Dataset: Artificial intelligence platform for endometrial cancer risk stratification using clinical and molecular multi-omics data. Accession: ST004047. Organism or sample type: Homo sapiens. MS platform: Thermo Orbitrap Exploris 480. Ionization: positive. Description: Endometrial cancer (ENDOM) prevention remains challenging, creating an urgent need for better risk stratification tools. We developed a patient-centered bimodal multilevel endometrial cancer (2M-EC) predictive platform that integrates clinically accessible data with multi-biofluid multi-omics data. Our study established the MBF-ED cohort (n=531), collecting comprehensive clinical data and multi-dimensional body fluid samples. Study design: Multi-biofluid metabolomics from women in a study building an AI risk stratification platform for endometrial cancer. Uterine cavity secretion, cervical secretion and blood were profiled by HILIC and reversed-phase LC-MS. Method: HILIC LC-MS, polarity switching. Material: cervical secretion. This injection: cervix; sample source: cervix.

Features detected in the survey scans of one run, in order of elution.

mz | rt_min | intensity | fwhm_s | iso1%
570.340 | 4.70 | 5.1e5 | 8 | -
840.529 | 4.70 | 4.1e5 | 11 | -
805.708 | 4.70 | 3.9e5 | 12 | -
831.723 | 4.70 | 3.7e5 | 14 | -
263.077 | 4.70 | 3.7e5 | 7 | -
1024.139 | 4.70 | 3.4e5 | 12 | -
112.062 | 4.70 | 3.2e5 | 14 | -
681.266 | 4.70 | 3.2e5 | 10 | -
991.119 | 4.71 | 6.0e5 | 10 | -
796.301 | 4.71 | 5.3e5 | 5 | -
273.156 | 4.71 | 4.8e5 | 7 | -
1012.882 | 4.71 | 4.3e5 | 9 | 74
637.407 | 4.71 | 4.0e5 | 13 | -
787.898 | 4.71 | 3.9e5 | 7 | -
681.432 | 4.71 | 3.9e5 | 7 | -
133.099 | 4.71 | 3.4e5 | 5 | -
284.099 | 4.72 | 9.9e5 | 7 | -
302.111 | 4.72 | 7.8e5 | 6 | -
379.136 | 4.72 | 7.7e5 | 6 | -
246.095 | 4.72 | 7.5e5 | 9 | -
363.162 | 4.72 | 7.2e5 | 6 | -
223.108 | 4.72 | 6.8e5 | 6 | -
318.085 | 4.72 | 4.8e5 | 5 | -
823.119 | 4.72 | 4.7e5 | 5 | -
814.113 | 4.72 | 4.4e5 | 9 | -
1035.146 | 4.72 | 4.0e5 | 9 | -
727.457 | 4.72 | 4.0e5 | 10 | -
503.207 | 4.72 | 3.8e5 | 5 | -
849.534 | 4.72 | 3.6e5 | 6 | -
760.226 | 4.72 | 3.6e5 | 7 | -
805.107 | 4.72 | 3.5e5 | 14 | -
456.332 | 4.72 | 3.4e5 | 4 | -
263.098 | 4.73 | 1.6e6 | 7 | -
280.129 | 4.73 | 7.3e5 | 7 | -
279.072 | 4.73 | 6.5e5 | 7 | -
822.719 | 4.73 | 4.8e5 | 3 | -
778.692 | 4.73 | 4.3e5 | 11 | -
781.990 | 4.73 | 3.3e5 | 6 | -
771.234 | 4.73 | 3.3e5 | 13 | -
176.066 | 4.74 | 3.8e6 | 8 | 7
132.099 | 4.74 | 1.7e6 | 5 | -
275.111 | 4.74 | 1.2e6 | 7 | -
614.399 | 4.74 | 1.1e6 | 7 | 46
175.119 | 4.74 | 7.1e5 | 16 | -
220.108 | 4.74 | 5.9e5 | 20 | -
423.163 | 4.74 | 5.3e5 | 5 | -
291.084 | 4.74 | 5.2e5 | 6 | -
1002.126 | 4.74 | 5.1e5 | 4 | 86
1046.153 | 4.74 | 5.0e5 | 6 | -
749.470 | 4.74 | 4.9e5 | 12 | -
407.189 | 4.74 | 4.7e5 | 5 | -
173.129 | 4.74 | 4.4e5 | 13 | -
782.240 | 4.74 | 4.1e5 | 7 | 51
1035.397 | 4.74 | 3.9e5 | 9 | -
1046.404 | 4.74 | 3.3e5 | 7 | -
329.142 | 4.74 | 3.2e5 | 6 | -
227.187 | 4.75 | 1.3e6 | 8 | -
200.176 | 4.75 | 1.2e6 | 8 | -
310.133 | 4.75 | 6.0e5 | 5 | -
467.189 | 4.75 | 5.0e5 | 5 | -
805.307 | 4.75 | 4.4e5 | 13 | -
214.948 | 4.75 | 3.9e5 | 6 | -
771.483 | 4.75 | 3.3e5 | 14 | -
198.974 | 4.76 | 1.1e6 | 6 | -
192.040 | 4.76 | 7.6e5 | 9 | -
813.912 | 4.76 | 4.5e5 | 10 | -
451.215 | 4.76 | 4.5e5 | 5 | -
206.040 | 4.76 | 4.2e5 | 7 | -
782.490 | 4.76 | 3.8e5 | 11 | -
725.459 | 4.76 | 3.8e5 | 12 | -
659.420 | 4.76 | 3.7e5 | 11 | -
638.204 | 4.76 | 3.4e5 | 7 | -
1013.133 | 4.76 | 3.3e5 | 15 | -
793.248 | 4.78 | 4.1e5 | 12 | -
511.215 | 4.78 | 3.4e5 | 4 | -
804.504 | 4.78 | 3.2e5 | 14 | -
220.118 | 4.79 | 1.3e6 | 5 | -
381.182 | 4.79 | 4.5e5 | 5 | -
793.496 | 4.79 | 4.4e5 | 17 | -
99.092 | 4.80 | 3.4e6 | 25 | 6
293.047 | 4.80 | 1.5e6 | 7 | -
211.101 | 4.80 | 1.4e6 | 5 | -
158.118 | 4.80 | 9.9e5 | 7 | -
277.073 | 4.80 | 8.5e5 | 6 | -
288.203 | 4.80 | 7.2e5 | 7 | -
534.312 | 4.80 | 5.1e5 | 5 | -
734.457 | 4.80 | 4.7e5 | 5 | -
446.260 | 4.80 | 4.5e5 | 6 | -
815.260 | 4.80 | 4.2e5 | 12 | -
337.270 | 4.80 | 3.5e5 | 19 | -
242.100 | 4.81 | 4.3e5 | 6 | -
831.924 | 4.81 | 4.1e5 | 10 | -
490.286 | 4.81 | 4.1e5 | 5 | -
857.939 | 4.81 | 3.2e5 | 10 | -
815.510 | 4.81 | 3.2e5 | 8 | -
192.123 | 4.81 | 3.1e5 | 10 | -
85.076 | 4.82 | 4.4e6 | 25 | 6
299.244 | 4.82 | 3.9e6 | 7 | 16
169.134 | 4.82 | 1.5e6 | 7 | 11
100.076 | 4.82 | 1.0e6 | 7 | -
82.065 | 4.82 | 5.8e5 | 25 | -
578.339 | 4.82 | 5.2e5 | 5 | -
622.365 | 4.82 | 4.4e5 | 5 | -
241.116 | 4.82 | 3.4e5 | 13 | -
70.065 | 4.83 | 2.5e6 | 6 | 9
112.087 | 4.83 | 2.2e6 | 7 | 7
231.084 | 4.83 | 1.7e6 | 5 | -
279.134 | 4.83 | 9.7e5 | 5 | 14
301.116 | 4.83 | 4.0e5 | 5 | -
226.105 | 4.83 | 3.4e5 | 3 | -
287.244 | 4.83 | 3.4e5 | 37 | -
867.346 | 4.83 | 3.1e5 | 11 | -
303.145 | 4.84 | 1.6e6 | 6 | 18
238.165 | 4.84 | 6.4e5 | 9 | -
884.555 | 4.84 | 4.7e5 | 6 | -
296.245 | 4.85 | 1.2e6 | 7 | -
666.391 | 4.85 | 4.3e5 | 6 | -
837.523 | 4.85 | 4.0e5 | 14 | -
859.036 | 4.85 | 3.7e5 | 16 | -
710.416 | 4.85 | 3.4e5 | 5 | -
664.621 | 4.85 | 3.2e5 | 3 | -
867.145 | 4.85 | 3.2e5 | 14 | -
866.745 | 4.85 | 3.1e5 | 11 | -
273.193 | 4.86 | 3.8e6 | 4 | 14
244.177 | 4.86 | 8.1e5 | 4 | -
270.193 | 4.86 | 7.6e5 | 4 | -
804.253 | 4.86 | 5.4e5 | 10 | -
884.755 | 4.86 | 3.6e5 | 11 | -
792.996 | 4.86 | 3.5e5 | 9 | -
870.042 | 4.86 | 3.4e5 | 18 | 128
1139.699 | 4.86 | 3.2e5 | 6 | -
294.145 | 4.86 | 3.1e5 | 5 | -
791.498 | 4.86 | 3.1e5 | 7 | -
247.177 | 4.88 | 3.7e6 | 4 | 10
166.084 | 4.88 | 3.3e6 | 5 | -
182.058 | 4.88 | 2.5e6 | 7 | 11
117.048 | 4.88 | 6.6e5 | 5 | -
287.197 | 4.88 | 5.1e5 | 3 | -
309.179 | 4.88 | 4.7e5 | 4 | -
859.287 | 4.88 | 4.6e5 | 7 | -
826.267 | 4.88 | 4.5e5 | 6 | -
789.862 | 4.88 | 4.4e5 | 25 | -
119.083 | 4.88 | 3.7e5 | 5 | -
826.517 | 4.88 | 3.5e5 | 9 | -
732.797 | 4.88 | 3.5e5 | 5 | -
837.274 | 4.88 | 3.5e5 | 17 | -
1090.430 | 4.88 | 3.3e5 | 9 | -
649.556 | 4.88 | 3.1e5 | 5 | -
257.147 | 4.89 | 4.3e6 | 3 | 9
130.086 | 4.89 | 3.3e6 | 6 | 9
283.163 | 4.89 | 2.1e6 | 4 | -
261.181 | 4.89 | 9.8e5 | 3 | -
235.165 | 4.89 | 7.4e5 | 4 | -
575.304 | 4.89 | 5.4e5 | 5 | 40
902.366 | 4.89 | 4.7e5 | 7 | -
919.775 | 4.89 | 4.5e5 | 11 | -
228.010 | 4.89 | 4.4e5 | 6 | -
283.129 | 4.89 | 4.0e5 | 5 | -
80.050 | 4.89 | 3.8e5 | 11 | -
892.056 | 4.89 | 3.8e5 | 9 | -
243.985 | 4.89 | 3.7e5 | 6 | -
804.002 | 4.89 | 3.5e5 | 5 | -
411.050 | 4.89 | 3.5e5 | 3 | -
837.023 | 4.89 | 3.2e5 | 14 | -
649.412 | 4.89 | 3.2e5 | 5 | -
70.073 | 4.89 | 3.2e5 | 4 | -
859.535 | 4.90 | 5.3e5 | 5 | -
1034.895 | 4.90 | 4.2e5 | 13 | -
848.280 | 4.90 | 4.0e5 | 15 | 68
903.313 | 4.90 | 3.8e5 | 6 | 68
754.642 | 4.90 | 3.3e5 | 8 | -
682.430 | 4.90 | 3.1e5 | 13 | -
902.165 | 4.91 | 4.3e5 | 6 | -
870.293 | 4.91 | 4.2e5 | 8 | 68
893.560 | 4.91 | 3.6e5 | 13 | -
972.605 | 4.91 | 3.4e5 | 13 | -
678.427 | 4.91 | 3.2e5 | 13 | -
699.840 | 4.91 | 3.1e5 | 7 | -
884.354 | 4.91 | 3.1e5 | 9 | -
881.800 | 4.91 | 3.1e5 | 11 | -
928.580 | 4.92 | 5.3e5 | 5 | -
946.392 | 4.92 | 4.8e5 | 8 | -
893.359 | 4.92 | 4.1e5 | 7 | -
668.425 | 4.92 | 3.8e5 | 3 | -
848.530 | 4.92 | 3.5e5 | 6 | -
162.076 | 4.93 | 1.4e6 | 7 | -
914.320 | 4.93 | 4.2e5 | 11 | 60
901.964 | 4.93 | 4.0e5 | 15 | -
743.868 | 4.93 | 3.7e5 | 6 | -
735.062 | 4.93 | 3.6e5 | 6 | -
221.186 | 4.94 | 2.9e6 | 9 | 12
239.103 | 4.94 | 5.9e5 | 5 | -
881.549 | 4.94 | 5.1e5 | 13 | -
752.672 | 4.94 | 4.8e5 | 6 | -
708.445 | 4.94 | 4.7e5 | 2 | -
881.298 | 4.94 | 3.9e5 | 11 | -
925.326 | 4.94 | 3.7e5 | 20 | -
892.556 | 4.94 | 3.2e5 | 12 | -
910.971 | 4.94 | 3.2e5 | 14 | -
981.211 | 4.96 | 4.1e5 | 7 | -
744.068 | 4.96 | 3.8e5 | 5 | -
990.618 | 4.96 | 3.6e5 | 11 | -
972.407 | 4.97 | 3.3e5 | 5 | -
946.191 | 4.97 | 3.2e5 | 12 | -
1112.191 | 4.97 | 3.1e5 | 9 | -
276.181 | 4.99 | 6.5e5 | 6 | -
182.075 | 4.99 | 5.3e5 | 16 | -
892.306 | 4.99 | 4.2e5 | 11 | -
779.288 | 4.99 | 3.9e5 | 7 | -
460.276 | 4.99 | 3.5e5 | 5 | -
199.101 | 5.00 | 3.9e5 | 20 | -
936.583 | 5.00 | 3.5e5 | 15 | 91
726.458 | 5.00 | 3.5e5 | 5 | -
770.283 | 5.00 | 3.3e5 | 7 | -
981.413 | 5.00 | 3.2e5 | 7 | -
947.340 | 5.01 | 4.1e5 | 14 | -
752.873 | 5.01 | 3.4e5 | 6 | -
194.022 | 5.02 | 1.0e6 | 7 | -
87.026 | 5.02 | 5.8e5 | 7 | -
152.054 | 5.02 | 5.7e5 | 7 | -
969.598 | 5.02 | 4.8e5 | 3 | -
666.922 | 5.02 | 4.1e5 | 3 | -
753.073 | 5.02 | 3.2e5 | 9 | -
85.028 | 5.03 | 4.7e5 | 3 | -
189.123 | 5.05 | 2.0e6 | 8 | -
139.050 | 5.05 | 1.4e6 | 6 | -
102.055 | 5.05 | 7.3e5 | 8 | -
151.062 | 5.05 | 6.5e5 | 8 | -
233.087 | 5.05 | 4.0e5 | 7 | -
958.346 | 5.05 | 3.4e5 | 11 | 84
625.324 | 5.06 | 5.8e5 | 5 | 35
603.342 | 5.07 | 2.4e6 | 5 | 34
175.108 | 5.10 | 1.6e6 | 6 | -
143.118 | 5.10 | 4.3e5 | 7 | -
72.081 | 5.11 | 2.1e6 | 9 | -
85.028 | 5.11 | 7.8e5 | 5 | -
298.116 | 5.11 | 7.7e5 | 7 | -
363.090 | 5.11 | 6.5e5 | 15 | -
219.072 | 5.11 | 4.1e5 | 5 | -
381.296 | 5.11 | 3.7e5 | 23 | -
379.064 | 5.11 | 3.6e5 | 7 | -
320.098 | 5.11 | 3.4e5 | 7 | -
523.127 | 5.11 | 3.2e5 | 9 | -
104.114 | 5.11 | 3.1e5 | 3 | -
206.040 | 5.12 | 6.3e5 | 5 | -
249.083 | 5.12 | 3.6e5 | 4 | -
304.125 | 5.12 | 3.6e5 | 5 | -
404.193 | 5.13 | 6.7e5 | 7 | -
539.100 | 5.13 | 3.4e5 | 10 | -
260.161 | 5.14 | 3.0e6 | 6 | 14
242.150 | 5.14 | 2.0e6 | 6 | 16
282.142 | 5.14 | 1.6e6 | 7 | 14
262.038 | 5.14 | 4.5e5 | 5 | -
243.134 | 5.15 | 1.3e6 | 7 | -
145.049 | 5.15 | 8.0e5 | 8 | -
403.278 | 5.15 | 3.3e5 | 12 | -
130.050 | 5.16 | 2.8e6 | 9 | 7
205.118 | 5.16 | 2.6e6 | 7 | 11
982.955 | 5.16 | 1.2e6 | 3 | 33
970.938 | 5.16 | 6.1e5 | 3 | -
172.108 | 5.16 | 4.3e5 | 16 | -
952.981 | 5.16 | 3.9e5 | 3 | -
1016.630 | 5.16 | 3.1e5 | 21 | -
138.055 | 5.17 | 1.8e6 | 9 | 11
91.321 | 5.17 | 1.7e6 | 7 | -
990.866 | 5.17 | 1.3e6 | 2 | 40
838.914 | 5.17 | 1.0e6 | 5 | -
1025.997 | 5.17 | 5.7e5 | 3 | -
91.433 | 5.17 | 4.3e5 | 5 | -
268.127 | 5.17 | 4.0e5 | 5 | -
1101.681 | 5.17 | 3.7e5 | 5 | -
942.963 | 5.17 | 3.2e5 | 5 | -
301.210 | 5.17 | 3.2e5 | 5 | -
93.764 | 5.17 | 3.2e5 | 3 | -
215.139 | 5.18 | 4.0e6 | 7 | 13
84.044 | 5.18 | 3.2e6 | 8 | 5
968.884 | 5.18 | 1.9e6 | 3 | -
984.856 | 5.18 | 5.1e5 | 2 | -
840.925 | 5.18 | 3.9e5 | 5 | -
880.935 | 5.18 | 3.7e5 | 5 | -
730.824 | 5.19 | 6.5e5 | 7 | -
795.059 | 5.19 | 4.9e5 | 3 | -
287.244 | 5.19 | 3.6e5 | 59 | -
803.876 | 5.21 | 2.0e6 | 7 | 23
246.145 | 5.21 | 8.8e5 | 7 | -
824.896 | 5.21 | 3.3e5 | 6 | -
539.022 | 5.22 | 6.0e5 | 9 | -
183.076 | 5.22 | 4.3e5 | 7 | -
766.479 | 5.22 | 4.1e5 | 7 | 57
776.076 | 5.22 | 4.1e5 | 9 | -
1013.122 | 5.22 | 3.8e5 | 12 | -
646.396 | 5.22 | 3.3e5 | 7 | -
122.081 | 5.23 | 3.6e6 | 9 | -
501.066 | 5.23 | 3.0e6 | 7 | 12
150.077 | 5.23 | 1.9e6 | 9 | -
376.051 | 5.23 | 1.3e6 | 7 | -
104.103 | 5.23 | 8.9e5 | 4 | -
627.083 | 5.23 | 5.2e5 | 6 | -
753.092 | 5.23 | 5.0e5 | 7 | -
284.107 | 5.23 | 4.3e5 | 9 | -
201.087 | 5.23 | 3.8e5 | 4 | -
127.021 | 5.24 | 1.2e6 | 7 | -
752.095 | 5.24 | 5.5e5 | 7 | -
310.140 | 5.25 | 7.5e5 | 5 | -
241.080 | 5.25 | 7.1e5 | 6 | -
628.077 | 5.25 | 6.7e5 | 6 | -
219.098 | 5.25 | 4.5e5 | 10 | -
1002.621 | 5.25 | 3.8e5 | 7 | 138
1126.139 | 5.25 | 3.6e5 | 7 | -
946.587 | 5.25 | 3.3e5 | 17 | -
257.054 | 5.25 | 3.2e5 | 7 | -
1001.622 | 5.25 | 3.1e5 | 7 | -
876.109 | 5.26 | 1.8e6 | 6 | 39
1001.124 | 5.26 | 1.2e6 | 7 | 55
178.107 | 5.26 | 6.3e5 | 9 | -
813.603 | 5.26 | 4.5e5 | 5 | 61
1143.167 | 5.26 | 4.0e5 | 7 | -
876.610 | 5.26 | 3.5e5 | 4 | -
777.072 | 5.26 | 3.5e5 | 9 | -
251.037 | 5.27 | 3.6e6 | 7 | 6
626.081 | 5.27 | 2.7e6 | 7 | -
70.065 | 5.27 | 2.0e6 | 9 | -
751.095 | 5.27 | 1.9e6 | 7 | -
126.028 | 5.27 | 6.9e5 | 7 | -
265.122 | 5.27 | 5.6e5 | 6 | -
127.019 | 5.27 | 5.5e5 | 8 | -
167.048 | 5.27 | 5.3e5 | 7 | -
939.615 | 5.27 | 3.9e5 | 5 | -
949.608 | 5.27 | 3.8e5 | 3 | 83
561.324 | 5.27 | 3.6e5 | 5 | -
688.588 | 5.27 | 3.1e5 | 5 | -
1023.107 | 5.28 | 6.1e5 | 9 | -
503.062 | 5.28 | 5.9e5 | 7 | -
212.103 | 5.28 | 3.7e5 | 7 | -
148.004 | 5.29 | 1.0e6 | 13 | -
287.118 | 5.29 | 1.0e6 | 5 | -
156.077 | 5.29 | 6.1e5 | 7 | -
789.051 | 5.29 | 3.7e5 | 9 | -
1012.117 | 5.29 | 3.4e5 | 5 | -
198.087 | 5.29 | 3.1e5 | 7 | -
617.322 | 5.29 | 3.1e5 | 14 | -
123.044 | 5.30 | 3.9e6 | 6 | 9
119.049 | 5.30 | 2.4e6 | 7 | 9
147.044 | 5.30 | 2.2e6 | 7 | 12
523.048 | 5.30 | 1.5e6 | 11 | 18
247.112 | 5.30 | 9.1e5 | 7 | -
95.049 | 5.30 | 8.6e5 | 7 | -
208.064 | 5.30 | 5.8e5 | 5 | -
678.427 | 5.30 | 4.9e5 | 13 | 42
361.208 | 5.30 | 4.6e5 | 7 | -
722.453 | 5.30 | 4.3e5 | 11 | -
340.198 | 5.30 | 3.9e5 | 11 | -
370.209 | 5.30 | 3.7e5 | 7 | -
973.004 | 5.30 | 3.5e5 | 3 | -
960.598 | 5.30 | 3.3e5 | 9 | -
296.124 | 5.30 | 3.3e5 | 5 | -
70.065 | 5.32 | 3.2e6 | 3 | -
319.140 | 5.32 | 2.2e6 | 6 | 15
119.090 | 5.32 | 1.5e6 | 8 | -
230.046 | 5.32 | 4.6e5 | 5 | -
634.401 | 5.32 | 3.9e5 | 10 | -
695.991 | 5.32 | 3.2e5 | 6 | -
91.054 | 5.33 | 1.3e6 | 7 | -
398.033 | 5.33 | 8.6e5 | 12 | -
289.187 | 5.33 | 4.3e5 | 9 | -
465.210 | 5.33 | 3.5e5 | 5 | -
273.019 | 5.33 | 3.2e5 | 12 | -
114.055 | 5.34 | 5.1e5 | 15 | -
288.254 | 5.34 | 3.5e5 | 11 | -
811.034 | 5.34 | 3.2e5 | 3 | -
628.377 | 5.34 | 3.1e5 | 4 | -
420.015 | 5.35 | 4.7e5 | 11 | -
316.187 | 5.35 | 3.5e5 | 9 | -
246.145 | 5.36 | 4.0e6 | 7 | 11
239.106 | 5.36 | 2.8e6 | 6 | -
175.119 | 5.36 | 1.4e6 | 13 | -
310.140 | 5.36 | 9.8e5 | 5 | -
795.059 | 5.36 | 9.5e5 | 6 | -
1002.961 | 5.36 | 8.5e5 | 4 | 27
532.291 | 5.36 | 6.9e5 | 6 | 36
369.175 | 5.36 | 5.9e5 | 6 | -
347.193 | 5.36 | 5.9e5 | 7 | -
385.148 | 5.36 | 5.2e5 | 6 | -
292.130 | 5.36 | 4.6e5 | 5 | -
293.114 | 5.36 | 4.3e5 | 5 | -
817.041 | 5.36 | 4.3e5 | 5 | -
653.325 | 5.36 | 3.4e5 | 5 | -
186.087 | 5.36 | 3.3e5 | 5 | -
311.169 | 5.36 | 3.3e5 | 4 | -
147.076 | 5.36 | 3.2e5 | 8 | -
217.118 | 5.37 | 3.8e6 | 8 | 9
284.101 | 5.37 | 2.8e6 | 6 | 10
277.062 | 5.37 | 1.3e6 | 5 | -
261.088 | 5.37 | 1.2e6 | 5 | -
880.936 | 5.37 | 9.4e5 | 8 | 28
968.886 | 5.37 | 8.8e5 | 8 | -
348.096 | 5.37 | 6.4e5 | 5 | -
355.138 | 5.37 | 4.5e5 | 7 | -
353.180 | 5.37 | 4.2e5 | 5 | -
298.154 | 5.37 | 4.0e5 | 5 | -
